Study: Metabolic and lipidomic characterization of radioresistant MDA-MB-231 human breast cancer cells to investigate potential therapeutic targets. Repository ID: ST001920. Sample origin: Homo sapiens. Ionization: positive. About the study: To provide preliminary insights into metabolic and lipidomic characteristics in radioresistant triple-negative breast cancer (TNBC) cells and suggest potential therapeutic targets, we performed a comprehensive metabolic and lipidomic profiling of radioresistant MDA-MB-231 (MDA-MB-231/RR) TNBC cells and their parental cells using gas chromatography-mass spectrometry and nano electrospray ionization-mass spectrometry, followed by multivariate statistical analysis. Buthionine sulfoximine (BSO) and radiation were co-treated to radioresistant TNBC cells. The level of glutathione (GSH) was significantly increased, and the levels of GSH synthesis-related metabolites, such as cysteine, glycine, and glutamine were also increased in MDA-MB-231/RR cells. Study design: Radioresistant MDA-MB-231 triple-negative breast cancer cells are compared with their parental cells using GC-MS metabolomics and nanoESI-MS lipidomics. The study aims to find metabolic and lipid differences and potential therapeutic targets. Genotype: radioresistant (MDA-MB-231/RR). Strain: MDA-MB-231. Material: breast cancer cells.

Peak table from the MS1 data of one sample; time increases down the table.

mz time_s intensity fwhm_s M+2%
685.1 104 2.9e4 7 -
721.3 104 2.8e4 6 -
828.0 104 2.0e4 1 -
841.0 104 2.0e4 1 -
850.5 104 2.0e4 1 -
799.7 104 2.8e4 4 -
579.7 104 2.6e4 6 -
598.1 104 2.0e4 2 -
828.3 104 2.0e4 13 -
1015.1 104 2.0e4 5 -
830.7 104 2.0e4 3 -
592.8 104 4.1e4 10 -
833.1 104 3.3e4 5 -
808.7 104 2.6e4 8 -
734.2 104 2.6e4 1 -
683.5 104 2.4e4 2 -
780.4 104 2.0e4 2 -
793.0 104 1.9e4 9 -
704.5 105 3.1e4 5 -
684.8 105 2.2e4 8 -
467.0 105 2.1e4 2 -
894.7 105 2.1e4 7 -
773.1 105 2.1e4 3 -
627.4 105 2.8e4 9 -
790.4 105 2.6e4 6 -
808.5 105 2.5e4 1 -
987.3 105 2.0e4 7 -
532.2 105 3.6e4 3 -
611.9 105 3.3e4 10 -
579.8 105 2.7e4 3 -
795.8 105 2.4e4 6 -
985.6 105 2.2e4 7 -
828.7 105 2.1e4 4 -
812.8 105 2.0e4 6 -
783.8 105 2.0e4 2 -
590.7 105 2.5e4 8 -
794.4 105 2.3e4 5 -
623.5 105 2.2e4 2 -
680.0 105 2.2e4 2 -
596.6 105 2.1e4 2 -
800.0 105 4.1e4 2 -
824.9 105 2.6e4 6 -
824.7 105 2.4e4 9 -
1041.9 105 2.3e4 2 -
632.8 105 2.3e4 5 -
639.0 105 2.1e4 9 -
587.0 105 2.1e4 6 -
724.3 105 2.0e4 1 -
613.0 105 3.1e4 11 -
1168.4 105 2.6e4 8 -
775.3 105 2.5e4 10 -
1034.5 105 2.5e4 13 -
773.8 105 2.1e4 4 -
730.5 105 2.0e4 3 -
576.9 105 3.4e4 13 -
825.1 105 2.3e4 9 -
809.4 105 2.2e4 15 -
1038.0 105 2.1e4 4 -
752.3 105 2.0e4 3 -
896.1 105 3.6e4 2 -
774.2 105 2.4e4 7 -
833.5 105 2.3e4 2 -
820.4 106 3.9e4 1 -
579.2 106 3.3e4 5 -
703.9 106 2.2e4 4 -
642.2 106 2.1e4 1 -
843.1 106 2.0e4 5 -
703.6 106 3.3e4 7 -
746.4 106 3.0e4 6 -
744.3 106 2.4e4 3 -
1041.3 106 2.4e4 7 -
1043.3 106 2.2e4 3 -
792.4 106 2.1e4 3 -
642.9 106 2.0e4 4 -
586.0 106 2.9e4 6 -
772.5 106 2.5e4 5 -
686.5 106 2.3e4 3 -
628.8 106 1.9e4 2 -
617.0 106 2.8e4 5 -
1039.4 106 2.6e4 8 -
564.0 106 2.5e4 3 -
641.4 106 2.1e4 4 -
851.2 106 1.9e4 1 -
580.8 106 2.9e4 2 -
762.7 106 2.8e4 1 -
985.2 106 2.8e4 5 -
1032.5 106 2.3e4 0 -
790.1 106 2.2e4 1 -
811.5 106 2.0e4 8 -
609.7 106 4.1e4 16 -
611.7 106 3.9e4 9 -
577.9 106 3.3e4 6 -
576.2 106 3.1e4 3 -
615.0 106 2.9e4 10 -
768.3 106 2.5e4 9 -
628.9 106 2.3e4 16 -
815.3 106 3.5e4 8 -
1008.8 106 3.1e4 2 -
685.2 106 2.5e4 8 -
794.6 106 2.3e4 13 -
808.7 106 2.2e4 1 -
616.6 106 2.0e4 3 -
594.1 107 3.8e4 10 -
758.5 107 3.5e4 5 -
757.8 107 2.2e4 1 -
639.0 107 2.2e4 8 -
815.8 107 2.6e4 2 -
1014.6 107 2.5e4 5 -
1042.1 107 2.3e4 5 -
583.2 107 2.1e4 5 -
836.8 107 2.0e4 1 -
590.8 107 3.0e4 11 -
830.3 107 2.2e4 3 -
1007.2 107 2.0e4 1 -
831.4 107 2.0e4 2 -
507.3 107 2.8e4 1 -
796.7 107 2.7e4 4 -
782.4 107 2.6e4 7 -
747.4 107 2.3e4 7 -
795.7 107 2.2e4 11 -
562.7 107 2.2e4 3 -
985.7 107 2.1e4 2 -
614.9 107 3.4e4 10 -
733.5 107 3.3e4 6 -
806.2 107 2.4e4 6 -
1038.2 107 1.9e4 8 -
1019.9 107 1.9e4 3 -
810.6 107 2.8e4 1 -
686.1 107 2.5e4 9 -
920.6 107 2.5e4 7 -
1035.2 107 2.4e4 18 -
600.8 107 2.3e4 8 -
596.3 107 2.2e4 1 -
841.7 107 2.0e4 2 -
625.3 107 3.4e4 2 -
774.8 107 2.8e4 6 -
585.9 107 2.6e4 1 -
718.2 107 2.3e4 2 -
485.0 107 2.3e4 4 -
704.1 107 2.3e4 3 -
685.1 107 2.3e4 1 -
814.9 108 3.7e4 6 -
762.4 108 3.5e4 9 -
986.3 108 2.7e4 7 -
628.2 108 2.3e4 1 -
640.8 108 2.3e4 3 -
641.0 108 2.3e4 9 -
579.9 108 2.1e4 2 -
523.0 108 1.9e4 1 -
1169.7 108 1.9e4 1 -
835.4 108 2.3e4 6 -
783.4 108 2.3e4 6 -
1044.3 108 2.0e4 1 -
624.9 108 3.4e4 8 -
983.9 108 2.2e4 1 -
735.3 108 2.0e4 1 -
784.1 108 1.9e4 2 -
785.7 108 3.7e4 5 -
734.6 108 3.4e4 10 -
532.1 108 3.2e4 3 -
797.7 108 2.4e4 2 -
614.5 108 2.3e4 6 -
686.3 108 2.2e4 4 -
671.3 108 2.2e4 3 -
792.2 108 2.2e4 10 -
1085.2 108 2.1e4 1 -
1169.4 108 2.1e4 8 -
730.5 108 2.0e4 4 -
591.1 108 2.0e4 2 -
752.4 108 1.9e4 5 -
1010.0 108 3.4e4 3 -
625.2 108 3.2e4 6 -
816.0 108 3.1e4 10 -
1036.7 108 3.0e4 8 -
790.7 108 2.6e4 8 -
704.7 108 2.4e4 6 -
769.5 108 2.0e4 3 -
721.3 108 2.9e4 12 -
522.3 108 2.6e4 1 -
565.2 108 2.1e4 1 -
799.0 108 3.5e4 7 -
626.7 108 2.8e4 7 -
777.8 108 2.2e4 2 -
808.2 108 2.1e4 1 -
484.9 108 2.0e4 6 -
504.6 108 1.9e4 6 -
595.7 108 3.2e4 9 -
833.3 108 3.2e4 2 -
1034.4 108 2.9e4 9 -
810.5 108 2.8e4 5 -
797.6 108 2.6e4 10 -
823.1 108 2.4e4 1 -
944.1 108 2.3e4 6 -
633.0 108 2.2e4 4 -
1009.0 108 3.3e4 1 -
704.3 108 2.7e4 8 -
718.4 108 2.5e4 6 -
835.5 108 2.4e4 3 -
998.3 108 2.2e4 1 -
613.8 108 2.1e4 8 -
943.8 108 2.1e4 1 -
1015.4 108 2.0e4 7 -
750.3 108 2.0e4 6 -
610.4 109 4.0e4 3 -
821.0 109 3.0e4 2 -
894.9 109 2.4e4 3 -
1008.3 109 2.3e4 5 -
533.2 109 2.2e4 1 -
896.9 109 2.2e4 9 -
645.3 109 2.0e4 1 -
742.0 109 1.9e4 1 -
763.4 109 1.9e4 1 -
782.6 109 3.1e4 8 -
831.7 109 3.0e4 8 -
624.7 109 2.9e4 4 -
768.4 109 2.8e4 6 -
508.6 109 2.8e4 10 -
719.9 109 2.7e4 2 -
824.2 109 2.7e4 13 -
1033.9 109 2.6e4 3 -
564.8 109 2.0e4 4 -
798.5 109 3.5e4 10 -
987.1 109 2.9e4 1 -
775.2 109 3.9e4 3 -
798.8 109 3.8e4 4 -
624.9 109 3.2e4 6 -
811.7 109 2.6e4 1 -
625.7 109 2.2e4 7 -
1032.6 109 2.1e4 4 -
484.8 109 1.9e4 2 -
756.5 109 1.9e4 1 -
815.2 109 3.6e4 4 -
1036.2 109 2.9e4 5 -
703.3 109 2.8e4 5 -
834.5 109 2.5e4 9 -
808.6 109 2.5e4 1 -
816.6 109 3.7e4 3 -
895.9 109 3.6e4 8 -
585.9 109 3.3e4 1 -
810.5 109 2.9e4 4 -
647.0 109 2.1e4 5 -
676.5 109 2.0e4 5 -
608.0 109 3.5e4 4 -
806.4 109 2.6e4 3 -
596.1 109 2.5e4 3 -
796.7 109 2.4e4 2 -
1040.5 109 2.3e4 5 -
1056.3 109 2.0e4 2 -
622.4 109 1.9e4 3 -
832.9 109 3.0e4 3 -
774.4 109 2.7e4 11 -
776.5 109 2.6e4 10 -
734.8 109 2.4e4 1 -
706.5 109 2.4e4 5 -
1156.4 109 1.9e4 1 -
820.3 110 4.1e4 5 -
775.7 110 3.0e4 11 -
703.5 110 2.8e4 4 -
790.4 110 2.7e4 6 -
776.3 110 2.6e4 11 -
842.7 110 2.2e4 4 -
780.5 110 2.1e4 3 -
627.6 110 2.0e4 5 -
565.1 110 1.9e4 1 -
782.7 110 3.8e4 2 -
593.8 110 3.7e4 5 -
684.2 110 3.4e4 6 -
684.9 110 2.8e4 7 -
596.3 110 2.6e4 2 -
806.7 110 2.1e4 3 -
1042.4 110 2.1e4 4 -
671.4 110 2.1e4 2 -
830.6 110 2.0e4 7 -
1069.0 110 1.9e4 2 -
578.3 110 3.7e4 4 -
823.2 110 2.7e4 4 -
582.6 110 2.3e4 4 -
791.9 110 2.3e4 2 -
614.5 110 2.2e4 1 -
794.4 110 1.9e4 7 -
1014.4 110 3.6e4 6 -
791.0 110 2.7e4 1 -
793.3 110 2.2e4 4 -
1169.3 110 2.0e4 6 -
628.3 110 1.9e4 4 -
1033.1 110 1.9e4 11 -
720.4 110 3.6e4 3 -
797.3 110 2.7e4 4 -
808.5 110 2.4e4 3 -
632.5 110 2.2e4 4 -
614.1 110 2.1e4 2 -
826.4 110 2.0e4 6 -
733.5 110 3.7e4 6 -
985.0 110 2.9e4 5 -
640.6 110 2.4e4 9 -
791.1 110 2.3e4 6 -
642.7 110 2.3e4 5 -
1037.8 110 2.1e4 1 -
744.4 110 2.0e4 2 -
584.2 110 1.9e4 1 -
759.1 110 3.3e4 8 -
622.8 110 2.5e4 4 -
822.5 110 2.3e4 5 -
837.9 110 2.2e4 1 -
1027.9 110 2.0e4 1 -
1031.7 110 2.0e4 2 -
688.2 110 1.9e4 3 -
606.8 110 2.8e4 7 -
778.0 110 2.5e4 3 -
821.5 110 2.1e4 3 -
617.0 110 2.0e4 5 -
750.5 110 2.0e4 2 -
610.8 111 3.9e4 1 -
785.0 111 3.7e4 15 -
762.4 111 3.5e4 9 -
615.0 111 2.7e4 7 -
823.5 111 2.0e4 4 -
783.5 111 2.0e4 1 -
830.0 111 2.0e4 1 -
623.4 111 2.0e4 7 -
808.0 111 2.0e4 2 -
677.1 111 2.5e4 4 -
960.2 111 2.2e4 2 -
850.4 111 1.9e4 2 -
592.2 111 3.1e4 9 -
564.2 111 2.9e4 8 -
613.0 111 2.9e4 6 -
504.6 111 2.4e4 6 -
1168.5 111 2.4e4 5 -
575.6 111 2.4e4 3 -
1015.0 111 2.2e4 1 -
707.4 111 2.1e4 5 -
628.8 111 2.1e4 5 -
576.3 111 3.2e4 1 -
1036.0 111 3.2e4 8 -
734.6 111 3.0e4 9 -
812.8 111 2.7e4 1 -
732.1 111 2.6e4 1 -
623.1 111 2.6e4 8 -
1071.5 111 2.5e4 2 -
822.8 111 2.3e4 9 -
585.7 111 2.0e4 1 -
643.1 111 2.0e4 1 -
730.6 111 2.0e4 2 -
1069.6 111 2.0e4 3 -
625.0 111 3.3e4 1 -
596.3 111 2.2e4 2 -
985.2 111 2.8e4 6 -
720.8 111 2.7e4 1 -
606.4 111 2.2e4 4 -
817.4 111 4.0e4 7 -
576.7 111 3.6e4 9 -
797.7 111 3.4e4 3 -
784.3 111 3.1e4 1 -
598.8 111 2.6e4 3 -
531.7 111 2.5e4 5 -
686.9 111 2.5e4 3 -
718.4 111 2.5e4 6 -
579.9 111 2.3e4 5 -
987.3 111 2.2e4 4 -
823.8 111 2.1e4 1 -
628.9 111 2.1e4 7 -
616.0 111 2.0e4 5 -
626.8 112 2.9e4 4 -
563.5 112 2.9e4 1 -
811.5 112 2.7e4 7 -
746.6 112 2.7e4 2 -
1035.8 112 2.6e4 6 -
584.2 112 2.3e4 2 -
897.1 112 1.9e4 2 -
777.1 112 2.9e4 6 -
777.3 112 2.7e4 3 -
810.4 112 2.6e4 5 -
612.3 112 2.4e4 3 -
1039.3 112 2.3e4 3 -
808.3 112 2.5e4 4 -
792.4 112 2.3e4 2 -
746.5 112 3.4e4 8 -
613.0 112 2.9e4 6 -
687.5 112 2.5e4 9 -
831.0 112 2.4e4 2 -
1033.4 112 2.3e4 9 -
641.7 112 2.3e4 10 -
773.8 112 2.2e4 3 -
613.9 112 2.0e4 4 -
806.4 112 3.1e4 2 -
824.8 112 2.3e4 7 -
774.8 112 3.8e4 8 -
590.8 112 2.9e4 6 -
830.6 112 2.7e4 4 -
735.7 112 2.3e4 1 -
821.6 112 2.0e4 1 -
587.1 112 2.0e4 6 -
611.5 112 3.3e4 6 -
607.5 112 2.9e4 6 -
613.2 112 2.8e4 0 -
828.6 112 2.7e4 5 -
706.4 112 2.4e4 4 -
825.2 112 2.4e4 1 -
734.9 112 2.2e4 2 -
